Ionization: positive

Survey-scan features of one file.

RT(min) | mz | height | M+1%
11.41 | 232.927 | 5.2e3 | -
11.41 | 273.955 | 1.3e4 | -
11.42 | 219.896 | 5.2e3 | -
11.43 | 220.023 | 4.9e3 | -
11.43 | 247.894 | 4.2e3 | -
11.43 | 272.933 | 3.9e3 | -
11.46 | 220.020 | 4.2e3 | -
11.46 | 218.974 | 5.0e3 | -
11.46 | 260.922 | 4.0e3 | -
11.47 | 272.933 | 4.2e3 | -
11.49 | 279.907 | 4.1e3 | -
11.50 | 88.951 | 2.7e4 | -
11.50 | 77.037 | 2.5e4 | -
11.50 | 198.939 | 2.0e4 | -
11.50 | 188.918 | 1.4e4 | -
11.50 | 350.831 | 1.2e4 | -
11.50 | 100.110 | 1.0e4 | -
11.50 | 280.093 | 7.7e3 | -
11.50 | 368.843 | 7.2e3 | -
11.50 | 86.962 | 6.7e3 | -
11.50 | 317.052 | 4.7e3 | -
11.50 | 192.938 | 4.0e3 | -
11.51 | 273.954 | 1.4e4 | -
11.51 | 255.942 | 1.1e4 | -
11.51 | 219.899 | 4.7e3 | -
11.51 | 220.169 | 4.4e3 | -
11.54 | 261.895 | 3.8e3 | -
11.55 | 239.966 | 3.7e3 | -
11.57 | 261.898 | 3.7e3 | -
11.59 | 145.000 | 4.1e3 | -
11.61 | 236.939 | 7.5e3 | -
11.61 | 261.901 | 3.8e3 | -
11.62 | 279.910 | 4.0e3 | -
11.65 | 273.951 | 1.4e4 | -
11.66 | 145.004 | 3.7e3 | -
11.67 | 272.933 | 4.1e3 | -
11.68 | 232.930 | 6.0e3 | -
11.68 | 126.990 | 4.0e3 | -
11.70 | 165.046 | 6.4e3 | -
11.72 | 130.016 | 4.4e3 | -
11.75 | 218.974 | 4.2e3 | -
11.75 | 219.896 | 4.0e3 | -
11.76 | 257.975 | 6.2e3 | -
11.78 | 279.910 | 3.8e3 | -
11.79 | 177.955 | 7.7e3 | -
11.79 | 257.979 | 5.6e3 | -
11.83 | 279.907 | 4.1e3 | -
11.84 | 241.979 | 3.9e3 | -
11.85 | 126.992 | 3.9e3 | -
11.85 | 237.074 | 5.0e3 | -
11.87 | 219.899 | 4.1e3 | -
11.89 | 273.951 | 1.4e4 | -
11.89 | 232.927 | 6.0e3 | -
11.90 | 218.971 | 3.8e3 | -
11.90 | 236.939 | 6.2e3 | -
11.94 | 220.023 | 6.4e3 | 18
11.95 | 272.933 | 4.5e3 | -
11.97 | 237.074 | 4.9e3 | -
